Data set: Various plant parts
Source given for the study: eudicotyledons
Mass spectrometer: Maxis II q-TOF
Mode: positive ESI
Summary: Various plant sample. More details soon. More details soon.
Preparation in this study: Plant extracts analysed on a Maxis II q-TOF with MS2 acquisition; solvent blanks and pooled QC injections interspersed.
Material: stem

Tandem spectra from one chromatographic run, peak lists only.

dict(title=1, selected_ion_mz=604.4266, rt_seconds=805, mzs=np.array([267.1742,277.1596,285.1858,295.1694,296.1740,313.1804,314.1821]), intensities=np.array([116,62,40,297,59,1000,193]))

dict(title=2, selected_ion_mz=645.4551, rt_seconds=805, mzs=np.array([77.9083,102.0610,111.1202,209.0850,216.1164,219.1307,225.1364,235.1459,236.1426,237.2206,240.1766,258.1215,263.1181,264.1025,277.1613,281.1424,282.1431,283.1651,295.1689,295.2006,296.1733,297.1796,300.1477,313.1904,341.1523,341.9409,342.1631,388.2295]), intensities=np.array([69,66,61,61,64,58,63,168,169,85,57,67,66,63,91,448,398,66,1000,138,303,68,59,106,194,71,184,63]))

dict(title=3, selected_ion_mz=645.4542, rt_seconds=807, mzs=np.array([111.1202,113.1346,137.0971,163.0546,175.1149,183.1159,196.0995,206.7860,215.1793,225.1363,235.1377,237.2190,263.1318,267.1803,269.0978,281.1371,282.1389,283.1479,295.1687,296.1727,300.1629,309.1896,341.1683,342.1560,355.1996,395.2710,549.3971,567.4250]), intensities=np.array([88,75,87,72,103,83,73,95,73,69,263,74,279,80,133,1000,467,224,967,248,102,69,249,102,168,95,69,73]))

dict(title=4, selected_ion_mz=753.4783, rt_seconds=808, mzs=np.array([101.0992,105.0386,149.1300,160.1032,173.1333,187.1458,191.1373,223.1096,225.1273,226.9504,233.1826,236.1241,253.1031,292.9045,293.1524,311.1749,312.1727,351.6766,409.3799,414.2352,428.2465,445.2349,446.2314,459.2507,499.1347,629.4802,691.0814,751.3672]), intensities=np.array([420,327,346,315,321,346,395,408,395,309,340,309,309,327,883,568,759,376,568,370,741,1000,593,759,333,352,346,358]))

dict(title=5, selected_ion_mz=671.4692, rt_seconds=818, mzs=np.array([80.9441,121.1008,125.0305,135.1106,187.1467,191.1794,205.1179,233.9125,235.1088,246.1193,247.1651,279.1700,288.2762,293.1432,295.1611,296.1699,301.9917,308.1737,370.3143,376.8111,412.4005,422.8077,425.3990,443.2786,532.2185,537.3718,613.4810,657.6267]), intensities=np.array([272,366,181,181,216,181,192,167,185,185,160,265,199,212,1000,230,199,171,230,160,199,167,181,202,219,167,219,171]))

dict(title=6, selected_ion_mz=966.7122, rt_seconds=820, mzs=np.array([261.2179,768.6160,769.6161,770.6190,786.6255,787.6282,788.6256,789.6270,948.6765,949.6736]), intensities=np.array([55,221,102,71,1000,542,360,89,77,40]))

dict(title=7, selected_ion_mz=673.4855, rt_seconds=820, mzs=np.array([83.0191,88.0730,102.0878,125.0211,169.1187,173.1285,204.0937,209.1196,217.2020,237.1571,238.1721,249.1641,267.1750,277.1537,283.1651,293.1526,295.1667,296.1827,311.1679,314.1372,314.1654,358.1560,412.2257,539.3704,569.2568,591.3620,614.4838,657.6270]), intensities=np.array([686,326,326,517,418,355,320,384,291,826,326,826,500,418,453,552,994,291,1000,302,395,384,320,384,337,523,418,465]))

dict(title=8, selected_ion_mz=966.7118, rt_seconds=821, mzs=np.array([768.6140,769.6157,770.6172,786.6241,787.6278,788.6242,789.6219,948.6734,949.6793]), intensities=np.array([228,99,62,1000,532,338,82,83,52]))

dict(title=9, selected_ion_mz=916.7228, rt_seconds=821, mzs=np.array([261.2171,423.3767,424.3790,700.6163,718.6206,719.6259,736.6329,737.6353,738.6398,754.6423,755.6447,756.6580,862.6556,898.6838,899.6874]), intensities=np.array([42,1000,258,76,513,197,681,312,86,267,104,98,44,278,153]))

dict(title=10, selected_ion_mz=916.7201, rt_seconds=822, mzs=np.array([261.2177,423.3759,424.3781,700.6141,718.6219,719.6245,720.6313,736.6311,737.6346,738.6341,754.6403,755.6467,756.6506,862.6598,880.6772,898.6808,899.6819]), intensities=np.array([43,1000,282,87,518,245,59,816,405,87,244,113,68,60,57,297,168]))

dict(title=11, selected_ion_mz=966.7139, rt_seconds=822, mzs=np.array([261.2189,768.6142,769.6183,770.6156,786.6263,787.6295,788.6246,789.6284,948.6801]), intensities=np.array([63,243,113,66,1000,508,341,84,74]))

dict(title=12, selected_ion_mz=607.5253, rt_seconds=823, mzs=np.array([88.0733,95.0833,109.0997,123.1141,135.1199,137.1308,149.1309,163.1421,175.1200,175.1463,186.0010,191.1785,203.1859,205.1939,208.2043,217.1931,265.1626,277.1553,293.1462,296.1714,313.1702,319.3140,409.3778,410.3803,411.4460,423.3804,548.3068,551.2339]), intensities=np.array([85,222,390,152,99,155,771,117,98,88,81,869,283,292,85,354,117,106,263,86,85,96,1000,234,95,142,81,83]))

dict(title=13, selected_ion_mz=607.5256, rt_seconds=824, mzs=np.array([109.1136,137.1308,147.0789,149.1324,151.1505,161.1304,163.1452,175.1453,177.1084,177.1666,191.1809,203.1804,205.1960,206.1943,217.1962,219.2263,227.2347,231.2081,285.2760,293.1521,295.1734,304.2639,322.1621,328.3030,409.3838,410.3843,549.1512,605.3878]), intensities=np.array([52,67,48,138,70,87,109,124,66,48,664,80,305,83,166,109,65,53,127,71,86,48,49,52,1000,201,50,61]))

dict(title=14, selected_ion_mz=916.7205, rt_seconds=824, mzs=np.array([261.2233,423.3842,424.3862,700.6208,718.6335,719.6375,720.6425,736.6451,737.6499,738.6520,754.6588,755.6603,756.6702,862.6735,880.6944,898.7006,899.7018,916.7123]), intensities=np.array([40,1000,265,65,522,233,47,785,371,82,269,118,43,52,53,353,177,61]))

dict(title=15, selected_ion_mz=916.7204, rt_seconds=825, mzs=np.array([261.2209,423.3819,424.3860,437.3961,700.6248,718.6328,719.6357,736.6415,737.6451,738.6478,754.6528,755.6545,756.6624,862.6750,880.6834,898.6962,899.6982,900.7055,916.7078]), intensities=np.array([41,1000,293,63,58,480,214,814,374,75,270,130,46,56,56,328,182,41,67]))

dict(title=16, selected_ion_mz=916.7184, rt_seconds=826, mzs=np.array([423.3819,424.3852,425.3895,437.3976,700.6207,718.6322,719.6375,720.6372,736.6428,737.6454,738.6490,754.6530,755.6552,756.6672,862.6722,880.6890,898.6951,899.6990,900.7019,916.7064]), intensities=np.array([1000,295,45,111,66,552,244,64,802,384,89,318,144,49,53,58,329,203,55,77]))

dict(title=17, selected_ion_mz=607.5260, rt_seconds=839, mzs=np.array([71.0894,95.0857,109.1032,133.0872,149.1316,191.1790,203.1740,205.1940,217.1992,219.2152,276.1646,304.1608,322.1631,322.2125,323.1674,409.3815,410.3871,411.3862,434.2881,435.2972,546.4072]), intensities=np.array([42,55,95,55,119,320,78,234,67,51,171,84,1000,47,264,379,60,42,169,97,157]))

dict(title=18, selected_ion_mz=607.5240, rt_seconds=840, mzs=np.array([107.0864,109.1009,137.1292,149.1337,189.1592,191.1787,217.1925,245.2322,276.1542,304.1574,322.1636,323.1684,409.3833,410.3834,434.2886,435.2938,546.4076,546.4280,569.4130]), intensities=np.array([42,41,84,221,45,163,68,41,56,121,1000,88,477,48,375,86,49,59,150]))

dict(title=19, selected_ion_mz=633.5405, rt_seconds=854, mzs=np.array([83.0210,88.0752,109.1010,111.9537,121.1047,131.0758,135.1253,135.9938,147.1343,149.1343,163.0742,163.1475,165.1684,168.0007,189.1620,191.1814,203.1830,205.1913,238.8446,353.3190,387.3449,407.3621,409.3855,496.0976,571.4496,573.4389,590.4531,601.4765]), intensities=np.array([758,556,234,129,208,159,217,103,137,157,386,182,116,125,309,296,112,109,109,120,116,118,1000,131,667,152,155,116]))

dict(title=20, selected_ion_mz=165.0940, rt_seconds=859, mzs=np.array([81.0663,83.0490,89.0599,91.0103,93.0739,109.0676,109.0997,111.0551,119.0260,119.0851,122.0683,123.0787,124.0869,137.0959,147.0813,165.0924]), intensities=np.array([12,6,6,6,7,5,10,6,5,23,6,5,14,111,10,1000]))

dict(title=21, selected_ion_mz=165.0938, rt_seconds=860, mzs=np.array([109.1031,119.0843,122.0740,123.0788,124.0858,137.0970,138.1023,165.0916]), intensities=np.array([27,10,21,8,14,174,17,1000]))

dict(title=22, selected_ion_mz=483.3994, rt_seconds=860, mzs=np.array([137.1354,165.0908,205.1227,208.0992,209.0952,424.3337,425.3365,426.3347]), intensities=np.array([66,483,85,88,106,1000,357,48]))

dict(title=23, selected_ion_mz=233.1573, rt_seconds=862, mzs=np.array([165.0913,166.0913,205.1225,233.1540]), intensities=np.array([1000,92,178,361]))

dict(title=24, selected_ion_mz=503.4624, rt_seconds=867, mzs=np.array([88.0729,123.1118,133.1021,135.1141,143.0847,152.9484,171.1365,189.0432,201.1110,205.2121,213.2153,223.0916,225.1122,241.1169,243.1181,259.2114,303.0576,416.8892,425.3771,427.4104,437.2056,439.0114,441.2977,442.2925,469.3958,487.2987,489.4143,501.4207]), intensities=np.array([177,74,64,75,66,73,108,70,71,113,64,76,64,74,84,66,75,73,193,98,73,66,544,135,69,85,1000,104]))

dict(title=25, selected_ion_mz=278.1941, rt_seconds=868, mzs=np.array([91.0558,105.0698,117.0711,129.0729,149.0247,153.0762,165.1606,167.0347,179.0833,191.0867,205.0958,210.9052,214.0142,218.1115,228.9730,233.1326,233.1730,234.1404]), intensities=np.array([329,452,344,102,1000,41,42,63,63,264,121,40,45,83,46,953,114,103]))

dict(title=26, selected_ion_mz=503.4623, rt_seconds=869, mzs=np.array([88.0733,117.1057,163.1457,167.0316,168.0366,191.1892,195.1288,209.1133,220.2076,243.1264,244.1543,251.2035,281.2244,287.2669,299.1788,316.1895,354.9193,409.3656,417.1324,425.3733,441.2910,446.1579,458.6646,465.3728,471.4014,485.4088,489.4110,501.4059]), intensities=np.array([276,139,153,252,158,131,134,153,281,568,147,298,172,129,324,244,153,147,177,330,445,150,180,153,252,131,1000,131]))

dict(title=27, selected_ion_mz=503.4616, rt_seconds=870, mzs=np.array([78.0450,88.0763,109.0966,123.1228,149.0203,159.1361,167.0331,168.0366,175.1450,177.1660,187.1458,206.2086,217.1956,241.1088,242.1046,243.1255,287.9682,299.2730,335.6833,339.3128,411.3106,416.2672,425.3656,441.2885,441.7768,452.0345,485.4351,489.4174]), intensities=np.array([93,508,101,95,116,84,78,110,99,74,84,121,114,222,139,436,93,78,102,121,81,116,153,190,77,76,80,1000]))

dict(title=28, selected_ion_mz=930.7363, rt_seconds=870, mzs=np.array([261.2202,423.3829,437.3978,438.4006,439.4001,714.6326,732.6503,733.6498,734.6559,750.6583,751.6638,752.6638,768.6690,769.6690,770.6826,876.6893,877.7006,894.6927,912.7117,913.7141]), intensities=np.array([54,55,1000,260,46,61,464,223,55,680,382,111,184,114,129,52,47,45,266,150]))

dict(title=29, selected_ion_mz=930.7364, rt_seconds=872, mzs=np.array([261.2223,437.3978,438.4014,714.6373,732.6489,733.6525,734.6536,750.6592,751.6613,752.6624,768.6686,769.6740,770.6783,876.6953,894.7006,912.7122,913.7153,914.7189]), intensities=np.array([55,1000,297,92,586,264,66,801,424,87,268,127,62,58,63,303,169,47]))

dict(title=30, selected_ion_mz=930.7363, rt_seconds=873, mzs=np.array([261.2221,278.2493,437.3975,438.4006,636.5547,714.6371,715.6404,732.6484,733.6516,734.6572,750.6582,751.6612,752.6634,768.6686,769.6703,770.6794,876.6900,894.6969,912.7131,913.7153,914.7174]), intensities=np.array([67,44,1000,298,42,95,41,586,292,61,814,426,83,281,138,45,69,64,291,183,49]))

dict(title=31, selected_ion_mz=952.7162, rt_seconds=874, mzs=np.array([409.3768,437.3929,479.3815,770.6580,772.6344,790.6599,791.6522,792.7581,922.0353,952.7050]), intensities=np.array([8,7,9,11,10,14,13,7,6,1000]))

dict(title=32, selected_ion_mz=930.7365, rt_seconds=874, mzs=np.array([261.2222,437.3972,438.4008,636.5510,714.6346,715.6393,732.6469,733.6506,734.6584,750.6588,751.6615,752.6648,768.6692,769.6716,876.6911,894.6942,912.7103,913.7123,930.7241]), intensities=np.array([68,1000,292,45,109,50,563,237,50,715,383,79,229,114,58,49,252,142,41]))

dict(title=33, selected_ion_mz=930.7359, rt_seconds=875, mzs=np.array([261.2224,437.3979,438.4006,714.6383,715.6405,732.6478,733.6503,734.6553,750.6575,751.6617,752.6631,768.6672,769.6730,876.6891,894.6996,912.7109,913.7156,930.7225]), intensities=np.array([45,1000,336,93,48,621,279,51,815,417,82,302,137,59,54,315,172,62]))

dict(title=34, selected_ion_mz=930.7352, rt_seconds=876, mzs=np.array([261.2235,437.3975,438.4016,636.5486,714.6376,732.6490,733.6490,734.6489,750.6583,751.6610,752.6622,768.6687,769.6724,876.6885,894.7017,912.7117,913.7140]), intensities=np.array([48,1000,306,43,81,563,275,53,771,388,79,315,148,53,46,300,163]))

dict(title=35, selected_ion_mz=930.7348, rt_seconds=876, mzs=np.array([261.2217,437.3976,438.4006,439.4036,714.6361,715.6421,732.6461,733.6494,734.6520,750.6583,751.6619,752.6672,768.6702,769.6733,876.6858,894.7015,912.7100,913.7136,914.7235]), intensities=np.array([50,1000,288,41,61,45,494,238,45,816,413,83,340,166,74,53,309,166,50]))

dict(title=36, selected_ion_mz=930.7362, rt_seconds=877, mzs=np.array([261.2209,437.3977,438.4000,439.4023,714.6382,732.6481,733.6502,734.6523,750.6608,751.6635,752.6647,768.6694,769.6700,770.6727,876.6910,894.7084,912.7114,913.7172,930.7309]), intensities=np.array([44,1000,262,49,86,469,217,55,711,388,57,452,220,44,74,50,267,156,74]))

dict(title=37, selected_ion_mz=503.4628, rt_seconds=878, mzs=np.array([88.0740,107.0861,113.1384,127.1141,135.1150,149.1318,167.0409,169.0504,170.0561,187.0609,205.1958,219.2098,231.2106,241.1105,242.1102,243.1237,244.1280,317.2845,341.3113,354.2301,355.2466,356.2597,409.3751,427.3883,484.3716,485.3692,486.3811,489.4121]), intensities=np.array([109,49,69,65,58,84,45,503,44,289,125,69,74,86,135,1000,208,40,51,51,194,60,58,394,50,93,117,171]))

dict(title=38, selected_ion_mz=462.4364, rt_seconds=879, mzs=np.array([95.0847,109.1007,121.1008,123.1171,127.1126,135.1160,137.1332,149.1321,153.1265,163.1499,177.1631,191.1803,195.1756,203.1808,205.1951,206.1976,209.1922,217.1953,219.2117,231.2115,235.2047,287.2728,331.2997,341.3190,409.3829,427.3926,428.3952,429.3977]), intensities=np.array([104,221,41,82,115,117,42,107,71,91,93,198,44,60,488,63,137,97,192,92,44,48,43,68,75,1000,390,53]))

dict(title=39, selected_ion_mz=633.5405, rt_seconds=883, mzs=np.array([83.0199,84.0173,97.0976,123.1184,142.9395,149.1321,151.1478,159.1184,178.1674,189.0328,189.1626,191.1822,203.1770,205.2106,219.2115,224.1376,241.0731,245.2393,257.2242,273.2608,288.3054,299.3037,397.3787,409.3804,467.3902,488.8042,591.4562,631.3854]), intensities=np.array([98,102,110,278,99,166,180,102,105,111,172,145,450,111,105,87,110,89,130,108,89,131,127,1000,87,102,101,89]))

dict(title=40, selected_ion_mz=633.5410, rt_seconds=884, mzs=np.array([83.0209,98.9597,107.0527,107.0876,121.1008,123.0455,149.0933,149.1321,153.8123,169.9228,171.0285,191.1823,201.1699,202.9954,203.1797,204.1870,205.1949,217.1962,218.2000,241.0684,256.1989,261.2736,313.1908,318.9078,409.3828,448.9332,575.4736,601.4820]), intensities=np.array([289,122,110,110,191,138,108,115,138,199,122,474,140,112,171,164,198,388,166,241,112,163,229,133,1000,124,168,255]))

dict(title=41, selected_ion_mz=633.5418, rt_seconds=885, mzs=np.array([83.0199,83.0960,90.9854,95.0829,137.1301,149.1346,151.1441,159.9043,161.1333,163.1431,167.1101,177.1743,191.1788,195.1037,203.1824,223.0587,241.0622,242.0756,245.2269,297.1788,300.2641,331.1388,357.0682,409.3852,571.4671,575.4749,601.4778,631.3856]), intensities=np.array([170,120,118,126,251,130,148,140,110,106,142,242,343,120,583,120,283,168,104,114,100,104,108,1000,142,172,192,136]))

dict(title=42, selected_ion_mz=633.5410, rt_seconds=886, mzs=np.array([75.9778,81.0648,83.0200,88.0777,88.0908,109.1071,110.1269,121.1013,135.1210,163.1128,169.0483,174.0813,189.1662,191.1752,203.1795,204.1870,217.1899,219.2278,223.0589,229.1987,259.0782,272.7914,305.2590,409.3765,409.4665,410.3863,575.4861,589.0201]), intensities=np.array([149,139,125,120,120,162,117,188,112,91,166,93,91,463,622,95,110,95,108,95,155,101,88,1000,101,292,186,86]))

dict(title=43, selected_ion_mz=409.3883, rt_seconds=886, mzs=np.array([81.0716,95.0839,107.0834,109.1003,121.1005,123.1158,135.1158,137.1348,149.1348,150.1346,161.1309,163.1502,177.1617,189.1632,191.1795,192.1846,203.1806,204.1857,205.1977,206.2037,217.1940,218.1998,219.2110,220.2141,231.2044,257.2249,259.2420,299.2846]), intensities=np.array([57,184,92,259,124,118,227,224,351,65,61,297,74,109,1000,191,347,59,326,70,316,66,363,60,91,86,96,60]))

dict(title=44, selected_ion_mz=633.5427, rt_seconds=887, mzs=np.array([81.0736,88.0778,93.0682,96.0879,133.0563,137.1296,149.0912,149.1353,161.1333,163.1620,164.0842,180.0887,189.1703,191.1789,197.0916,203.1832,211.1450,241.0684,242.0698,243.0711,245.1153,259.2319,260.0812,409.3808,409.4254,410.3860,575.4930,602.5333]), intensities=np.array([253,177,159,196,183,229,153,521,239,269,164,177,379,309,183,317,159,917,288,172,169,196,191,1000,204,489,274,161]))

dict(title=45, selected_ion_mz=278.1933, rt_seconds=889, mzs=np.array([88.0815,91.0529,105.0708,117.0684,149.0229,155.0837,179.0858,191.0821,205.0973,207.1196,233.1332,234.1344,278.1909]), intensities=np.array([14,66,120,35,159,16,46,57,35,19,356,42,1000]))

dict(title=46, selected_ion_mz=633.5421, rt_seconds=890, mzs=np.array([71.0877,83.0211,88.0758,121.1215,123.1187,137.1318,141.0540,163.1450,169.0467,177.1678,189.1606,191.1791,203.1757,205.1954,211.0293,241.0714,242.0730,243.0745,259.0841,259.2337,260.0867,262.2864,409.3865,410.3873,550.7437,575.4686,575.4792,589.4928]), intensities=np.array([69,106,45,48,133,46,46,48,66,60,91,81,103,65,48,1000,432,68,228,51,135,48,334,137,58,151,152,48]))

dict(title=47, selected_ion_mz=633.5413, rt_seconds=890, mzs=np.array([71.0826,88.0745,123.1161,147.1145,151.0773,163.1457,169.0474,173.0833,179.0017,179.0656,191.1848,203.1804,204.1840,205.1953,206.2000,241.0707,242.0772,244.0828,259.0809,325.1578,371.2006,387.2853,409.3807,410.3916,483.3298,575.4876,601.4868,631.4639]), intensities=np.array([60,168,62,68,92,105,106,73,62,64,99,137,64,134,124,1000,370,61,285,61,144,68,456,194,80,185,67,104]))

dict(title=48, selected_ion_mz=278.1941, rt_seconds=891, mzs=np.array([91.0525,105.0707,109.0655,117.0692,129.0726,149.0234,155.0822,178.0848,191.0839,209.2225,233.1329,234.1337,261.2025,263.9891,278.1907]), intensities=np.array([88,69,14,52,11,200,33,11,50,8,190,23,9,8,1000]))

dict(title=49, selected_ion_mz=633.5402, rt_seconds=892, mzs=np.array([81.0737,88.0777,109.1195,121.1022,122.8605,123.1338,124.8427,137.1388,149.1358,163.0800,163.1511,167.1040,175.1503,203.1850,205.2051,218.1959,219.2113,235.2206,241.0828,247.2343,259.2817,260.0793,299.2697,307.2139,363.3388,409.3810,410.3855,525.3025]), intensities=np.array([231,170,91,279,101,154,122,122,377,180,286,146,127,149,135,101,175,111,103,161,98,168,116,98,98,1000,387,96]))

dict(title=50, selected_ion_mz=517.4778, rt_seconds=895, mzs=np.array([120.9883,123.1139,133.1023,134.1041,149.0303,155.1469,163.1080,163.1450,181.0532,187.1487,210.0490,217.1962,239.1857,245.2214,253.1826,254.1861,271.1929,280.1360,294.1546,312.3155,327.2547,439.3869,441.4120,455.3104,456.3286,458.2442,500.3038,515.2603]), intensities=np.array([150,244,129,107,103,103,113,244,111,143,113,116,122,107,454,120,169,124,129,111,1000,107,435,143,165,107,124,118]))

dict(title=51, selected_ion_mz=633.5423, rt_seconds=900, mzs=np.array([83.0816,123.1129,149.1326,151.0025,163.1494,167.1070,187.1456,189.1607,191.1828,203.1786,205.1996,219.2095,241.0673,242.0701,259.0767,273.2563,293.1525,296.1737,313.1827,339.3061,409.3904,410.3846,499.8537,556.2927,572.4586,575.4647,575.4988,601.4803]), intensities=np.array([115,211,372,116,199,153,123,209,341,394,209,115,153,112,158,118,112,131,196,153,1000,166,115,147,193,118,147,372]))
